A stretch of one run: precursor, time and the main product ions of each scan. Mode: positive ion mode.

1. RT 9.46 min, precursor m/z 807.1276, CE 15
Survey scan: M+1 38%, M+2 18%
strong (>30%): 176.8750 178.8727 807.1234
medium (5-30%): 314.7846 316.7840 370.7511 412.7625 414.7608 452.6966 807.1391

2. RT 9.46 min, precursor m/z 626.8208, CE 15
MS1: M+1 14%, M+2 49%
strong (>30%): 136.9401 234.9168
medium (5-30%): 138.9383 176.8752 236.9149
weak (<5%): 178.8731

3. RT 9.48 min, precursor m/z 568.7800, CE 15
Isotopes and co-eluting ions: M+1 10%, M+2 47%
strong (>30%): 176.8752
medium (5-30%): 178.8730

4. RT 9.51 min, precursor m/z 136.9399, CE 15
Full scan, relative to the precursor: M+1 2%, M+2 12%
strong (>30%): 102.9096 103.0850 104.1194 104.9732 105.0560 115.0590 120.0690 120.8796 124.8672 130.0000

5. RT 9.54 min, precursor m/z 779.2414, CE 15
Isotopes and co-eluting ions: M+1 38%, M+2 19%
strong (>30%): 176.8746 779.2424
medium (5-30%): 178.8743 314.7871 435.0097 486.6960 488.6849
weak (<5%): 136.9394 452.6942 454.7041

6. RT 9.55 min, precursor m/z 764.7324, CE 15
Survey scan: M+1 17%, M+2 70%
strong (>30%): 176.8753
medium (5-30%): 178.8728 372.8277
weak (<5%): 314.7864 316.7831 412.7639

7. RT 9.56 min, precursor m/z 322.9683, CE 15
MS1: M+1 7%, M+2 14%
strong (>30%): 176.9832 192.9959 251.1028 311.0778 312.0827
medium (5-30%): 250.9737

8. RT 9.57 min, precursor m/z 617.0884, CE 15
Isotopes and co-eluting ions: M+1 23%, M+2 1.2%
strong (>30%): 176.8751
medium (5-30%): 136.9415 149.0237 178.8732 193.0493 238.9155 452.6983 577.1218
weak (<5%): 418.9221 590.6089

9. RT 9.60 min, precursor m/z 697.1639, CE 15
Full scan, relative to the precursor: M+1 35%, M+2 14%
strong (>30%): 176.8757 697.1627
medium (5-30%): 178.8728 281.8938 281.9019
weak (<5%): 201.9384 203.9298 243.9443 311.9317 450.7223

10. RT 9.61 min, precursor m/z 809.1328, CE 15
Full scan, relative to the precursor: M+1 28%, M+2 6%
strong (>30%): 176.8752 809.1348
medium (5-30%): 178.8681 178.8754 314.7866 316.7816 370.7506 452.6980 454.6915 807.1254

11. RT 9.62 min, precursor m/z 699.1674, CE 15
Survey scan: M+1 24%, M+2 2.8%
strong (>30%): 176.8757
medium (5-30%): 178.8725 190.8901 281.8978 283.8953 292.9166 310.9303 363.9816 577.1195 699.1641

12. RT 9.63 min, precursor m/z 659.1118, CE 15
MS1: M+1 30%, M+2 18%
strong (>30%): 149.0229 176.8749 193.0499
medium (5-30%): 109.1007 121.0273 150.0264 243.9458 281.8965 341.0646 385.0868

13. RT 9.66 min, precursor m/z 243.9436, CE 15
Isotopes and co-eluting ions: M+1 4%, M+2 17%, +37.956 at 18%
strong (>30%): 110.0695 113.1060 124.0743 125.0191 132.0807 133.0534 141.0973 145.0842 160.0464 203.1346

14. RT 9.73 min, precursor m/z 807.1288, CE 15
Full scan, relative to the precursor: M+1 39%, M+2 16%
strong (>30%): 807.1298
weak (<5%): 176.8707 176.8760 178.8712 184.0742 197.1246 243.9453 363.9908 365.9862 481.9649

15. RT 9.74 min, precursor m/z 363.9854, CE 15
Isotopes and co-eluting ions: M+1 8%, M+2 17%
strong (>30%): 243.9447
medium (5-30%): 114.0564 142.0350 191.0481 245.9403 245.9459 363.9897
weak (<5%): 174.0193 199.0506 201.9324

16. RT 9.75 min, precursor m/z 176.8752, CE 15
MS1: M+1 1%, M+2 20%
strong (>30%): 120.1020 122.0828 122.9803 155.9718 163.1202 165.1399 176.8737 176.8785

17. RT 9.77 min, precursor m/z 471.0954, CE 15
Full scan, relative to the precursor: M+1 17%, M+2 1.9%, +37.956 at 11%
strong (>30%): 149.0225 176.8750 178.8721 193.0507
medium (5-30%): 121.0311 149.0274 385.0842 429.1191 430.1164 471.0961

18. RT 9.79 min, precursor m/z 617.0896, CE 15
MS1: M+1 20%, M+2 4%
strong (>30%): 149.0233 176.8750 193.0489 237.0789 577.1319
medium (5-30%): 160.9023 172.9253 341.0696 385.0883 617.0865

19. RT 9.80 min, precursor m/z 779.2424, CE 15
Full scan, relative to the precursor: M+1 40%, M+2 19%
strong (>30%): 779.2421
medium (5-30%): 176.8746
weak (<5%): 129.0853 178.8689 178.8754 332.0668 445.9982 505.9247 561.7621 764.3882

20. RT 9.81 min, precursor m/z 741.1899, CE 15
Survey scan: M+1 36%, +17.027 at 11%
strong (>30%): 149.0231 741.1917
medium (5-30%): 176.8765 178.8707 193.0477 193.0534 257.1150 301.1380 302.1498 341.0663

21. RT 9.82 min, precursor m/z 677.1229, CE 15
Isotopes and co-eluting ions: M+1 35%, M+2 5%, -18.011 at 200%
strong (>30%): 149.0229 193.0479 385.0934 659.2076 660.2103
medium (5-30%): 121.0294 193.0533 301.1394 341.0670 385.0850

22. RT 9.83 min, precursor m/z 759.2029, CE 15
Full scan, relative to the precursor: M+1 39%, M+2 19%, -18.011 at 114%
strong (>30%): 149.0224 176.8750 193.0491 257.1172 281.0506 282.0513 341.0174 742.2869 759.2006
medium (5-30%): 301.1429

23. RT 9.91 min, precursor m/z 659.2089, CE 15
strong (>30%): 149.0232 193.0495 341.0642 659.2080
medium (5-30%): 109.1009 121.0291 301.1440 342.0670 385.0897 533.1065

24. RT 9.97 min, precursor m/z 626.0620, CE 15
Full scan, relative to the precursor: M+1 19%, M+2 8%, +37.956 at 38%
strong (>30%): 250.0930
medium (5-30%): 136.0619 216.9060 251.0943 312.9263 330.9372 376.9770 465.9908 626.0606
weak (<5%): 466.9951

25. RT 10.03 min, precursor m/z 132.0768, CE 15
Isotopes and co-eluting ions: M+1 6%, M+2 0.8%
strong (>30%): 132.0772

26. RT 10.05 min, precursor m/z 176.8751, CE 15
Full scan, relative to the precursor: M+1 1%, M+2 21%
strong (>30%): 134.0578 134.0936 152.0643 153.0705 161.0401

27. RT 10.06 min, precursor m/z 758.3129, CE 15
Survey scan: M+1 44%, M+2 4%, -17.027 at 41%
strong (>30%): 149.0234 193.0487 281.0494 301.1420 341.0155 741.2820
medium (5-30%): 221.0849 326.9637 467.1689 742.2911

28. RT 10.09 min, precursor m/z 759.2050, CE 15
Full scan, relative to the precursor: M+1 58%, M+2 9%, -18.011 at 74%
strong (>30%): 147.0658 149.0231 193.0503 207.0307 221.0836 281.0508 282.0494 301.1389 341.0175 741.2897

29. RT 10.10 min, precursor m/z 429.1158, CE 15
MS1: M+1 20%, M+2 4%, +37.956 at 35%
strong (>30%): 149.0233 193.0488 341.0634 385.0889 429.1152
medium (5-30%): 121.0282 194.0526 237.0749 341.0700 386.0930

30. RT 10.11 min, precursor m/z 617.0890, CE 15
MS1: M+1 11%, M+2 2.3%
strong (>30%): 149.0239 193.0494 385.0934 577.1357
medium (5-30%): 121.0261 176.8718 237.0746 341.0684 429.1135 577.1240

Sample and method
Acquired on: Waters SYNAPT G2-S
